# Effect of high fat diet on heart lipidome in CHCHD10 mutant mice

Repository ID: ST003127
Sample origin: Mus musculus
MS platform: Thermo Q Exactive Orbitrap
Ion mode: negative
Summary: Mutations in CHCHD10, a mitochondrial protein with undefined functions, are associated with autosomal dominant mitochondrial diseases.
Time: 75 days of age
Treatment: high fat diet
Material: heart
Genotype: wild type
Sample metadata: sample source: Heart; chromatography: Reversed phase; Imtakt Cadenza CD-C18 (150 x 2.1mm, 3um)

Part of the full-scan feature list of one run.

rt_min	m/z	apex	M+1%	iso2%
7.45	558.3335	1.3e6	35	35
7.47	568.3622	1.0e8	30	6
7.47	1091.7261	6.4e6	56	20
7.47	480.3097	4.1e6	27	4
7.47	508.3407	3.5e6	27	5
7.47	1159.7136	1.5e6	63	20
7.47	1108.7164	7.5e5	56	-
7.47	652.3239	5.8e5	-	-
7.55	704.3374	9.6e5	32	11
7.61	485.0692	1.9e6	24	12
7.61	557.1089	9.8e5	31	17
7.63	620.1047	6.1e5	34	22
7.75	1003.6742	5.7e5	48	14
7.77	565.2878	2.2e6	25	5
7.77	616.2848	1.1e6	30	6
7.79	480.3097	8.4e7	26	4
7.79	961.6270	7.0e6	49	17
7.79	548.2973	4.9e6	28	5
7.79	983.6090	2.8e6	51	18
7.80	578.2873	8.5e5	27	8
7.80	610.2678	5.6e5	41	6
7.92	327.2333	3.7e6	23	3
8.37	946.3512	5.6e5	59	19
8.39	303.2334	2.2e6	21	2
8.47	464.3151	9.7e6	26	4
8.47	532.3028	1.2e6	30	5
8.74	325.1849	5.6e5	20	5
8.76	311.1693	5.9e5	20	5
8.78	279.2334	6.4e5	19	2
8.95	604.3653	6.9e5	33	7
9.22	923.5084	8.5e5	52	16
9.30	465.3051	4.2e6	30	4
9.49	923.5083	2.5e6	51	16
9.49	945.4900	5.7e5	51	18
9.80	923.5081	3.7e6	51	16
9.80	945.4898	8.5e5	48	15
10.45	492.3471	5.9e5	26	4
10.64	865.5052	7.3e5	53	17
11.45	923.5086	7.8e5	51	-
11.95	854.5002	7.8e5	56	16
12.53	830.5001	1.3e6	49	14
12.71	881.5210	8.1e5	51	15
13.02	922.5631	6.8e5	57	21
13.51	822.5316	5.8e5	52	-
13.66	898.5623	1.8e6	56	18
13.74	848.5465	9.1e5	55	17
13.76	881.5203	2.2e6	55	19
13.76	769.5039	8.4e5	43	-
13.90	907.5367	5.9e5	55	19
13.98	771.5195	9.7e5	50	13
14.10	806.4988	1.2e6	50	15
14.16	745.5507	1.5e6	45	12
14.18	864.5328	9.5e5	62	40
14.20	874.5609	4.0e7	55	17
14.20	942.5480	3.8e6	53	17
14.20	891.5508	2.0e6	54	-
14.28	832.5142	1.8e6	50	15
14.28	1010.5357	9.6e5	-	-
14.28	959.5371	8.2e5	-	-
14.37	857.5193	1.3e7	51	16
14.37	824.5455	1.1e6	52	14
14.37	925.5068	1.0e6	51	14
14.43	810.5087	1.3e6	50	15
14.51	883.5348	1.6e7	54	17
14.51	951.5224	1.4e6	54	18
14.55	760.4928	2.3e6	48	13
14.55	848.5456	8.9e5	50	-
14.59	774.5299	6.2e5	47	13
14.77	782.4989	5.8e5	44	13
14.79	833.5197	3.5e6	49	15
14.79	900.5770	6.8e5	50	15
14.86	850.5610	2.2e7	52	16
14.86	918.5482	2.5e6	53	16
14.86	986.5356	6.8e5	55	16
14.88	867.5508	1.4e6	50	16
14.88	808.5142	1.1e6	58	-
14.88	840.5325	6.2e5	54	39
14.94	859.5344	5.7e6	52	15
15.02	876.5763	1.8e6	55	16
15.04	824.5455	9.2e5	48	-
15.04	800.5456	8.2e5	53	19
15.06	786.5084	2.6e7	51	14
15.06	854.4959	2.6e6	56	18
15.06	769.5033	9.8e5	47	14
15.06	871.4859	9.1e5	48	18
15.06	922.4837	7.5e5	51	19
15.10	790.5023	9.4e5	53	14
15.12	733.5509	1.3e6	47	12
15.24	736.4930	1.4e6	47	12
15.35	826.5614	8.5e6	63	-
15.35	894.5484	1.0e6	63	-
15.35	843.5509	6.0e5	52	14
15.37	828.5634	2.1e7	44	13
15.37	896.5510	1.8e6	47	12
15.37	760.4928	6.6e5	48	-
15.37	913.5410	6.3e5	46	13
15.49	745.5034	8.9e6	44	12
15.49	813.4914	9.4e5	42	14
15.51	763.5615	1.1e6	46	12
15.57	885.5510	8.3e5	51	15
15.59	1195.7329	5.9e5	70	27
15.63	871.5349	1.4e6	47	14
15.63	771.5187	1.4e6	47	-
15.65	812.5241	8.2e5	51	16
15.69	1179.7377	3.8e6	66	26
15.69	931.4953	9.7e5	94	-
15.71	762.5082	6.7e6	49	14
15.73	775.5226	1.1e6	48	13
15.73	830.4970	7.7e5	52	16
15.75	753.5422	1.4e7	42	11
15.75	752.5362	8.9e5	-	-
15.80	800.5455	6.4e5	55	17
15.84	788.5221	1.4e6	48	-
15.84	773.5339	1.2e6	45	-
15.86	986.5355	6.3e5	49	18
15.92	918.5480	4.3e6	54	-
15.92	867.5504	2.3e6	52	23
15.94	841.5356	9.8e5	-	-
15.96	212.6425	6.7e5	-	-
15.98	850.5607	2.3e8	52	15
16.00	790.5383	2.0e6	53	-
16.00	840.5326	1.9e6	-	-
16.02	850.6286	1.1e6	54	-
16.02	842.5311	7.8e5	-	-
16.04	1546.1073	8.8e5	89	41
16.05	740.5466	2.3e7	40	10
16.05	920.5556	8.3e5	25	-
16.07	739.5405	1.5e6	-	-
16.15	876.5760	2.1e7	55	18
16.15	909.5502	1.7e7	55	19
16.15	738.5085	1.9e6	42	-
16.15	893.5667	6.3e5	48	-
16.17	944.5635	1.0e6	63	20
16.23	770.5133	7.4e6	55	15
16.23	977.5385	6.0e5	59	18
16.32	750.5289	3.8e6	43	13
16.32	883.5406	5.6e5	47	-
16.34	815.5540	3.3e6	49	15
16.34	764.5560	2.2e6	44	13
16.34	737.5378	9.5e5	45	-
16.36	1450.1331	1.1e6	92	47
16.38	747.5663	5.7e7	45	11
16.38	687.5404	1.3e6	51	16
16.40	902.5923	1.2e6	60	17
16.42	1537.0958	2.0e6	102	56
16.42	834.5942	8.3e5	58	-
16.44	856.5107	3.3e6	47	15
16.48	834.5293	1.2e8	52	16
16.50	782.6383	1.2e7	47	13
16.50	776.5451	3.8e6	48	14
16.50	744.4979	8.9e5	49	-
16.50	781.6313	7.4e5	-	-
16.56	894.5477	3.0e6	56	15
16.56	843.5498	1.7e6	48	17
16.57	826.5611	1.8e8	51	14
16.57	816.5320	1.7e6	52	39
16.57	766.5391	1.7e6	51	26
16.59	848.5432	8.8e5	71	-
16.67	773.5818	4.3e6	51	16
16.69	885.5500	3.2e8	52	16
16.69	852.5761	5.2e7	54	16
16.69	221.3901	8.7e5	-	-
16.71	953.5368	2.3e6	51	19
16.71	1544.0700	1.6e6	84	-
16.71	821.5357	1.2e6	50	-
16.73	1570.0832	1.4e6	108	60
16.75	762.5081	1.4e8	46	13
16.75	920.5662	8.0e5	-	-
16.77	1526.0218	2.0e6	97	50
16.77	830.4968	2.0e6	50	16
16.78	911.5655	7.2e6	60	18
16.82	1552.0373	2.1e6	108	54
16.82	746.5136	1.6e6	-	-
16.86	788.5241	1.4e8	51	14
16.86	856.5112	2.3e6	49	16
16.86	1578.0555	1.9e6	113	53
16.88	585.3290	9.3e5	54	21
16.90	877.5808	6.0e5	-	-
16.92	1546.0850	2.6e6	101	58
16.92	902.5531	6.3e5	-	-
16.92	1520.0705	5.9e5	99	58
16.94	834.5655	3.2e7	54	16
16.94	879.5956	1.3e6	32	-
16.94	1592.1282	7.4e5	114	46
16.96	802.5609	1.1e8	48	13
16.96	870.5481	2.1e6	49	16
16.96	1560.1239	1.6e6	96	56
16.96	742.5381	1.1e6	-	-
16.98	721.5034	1.2e6	43	6
16.98	819.5513	1.0e6	52	-
16.98	1568.0901	7.8e5	99	-
17.01	810.5294	3.4e7	51	14
17.01	861.5499	2.9e7	51	16
17.01	1505.0790	1.0e6	86	46
17.01	743.5418	5.8e5	-	-
17.03	747.5188	6.9e7	46	12
17.03	860.5814	3.2e6	42	-
17.03	1496.0429	8.8e5	98	53
17.03	1531.0935	6.8e5	108	-
17.03	1586.1393	5.7e5	126	80
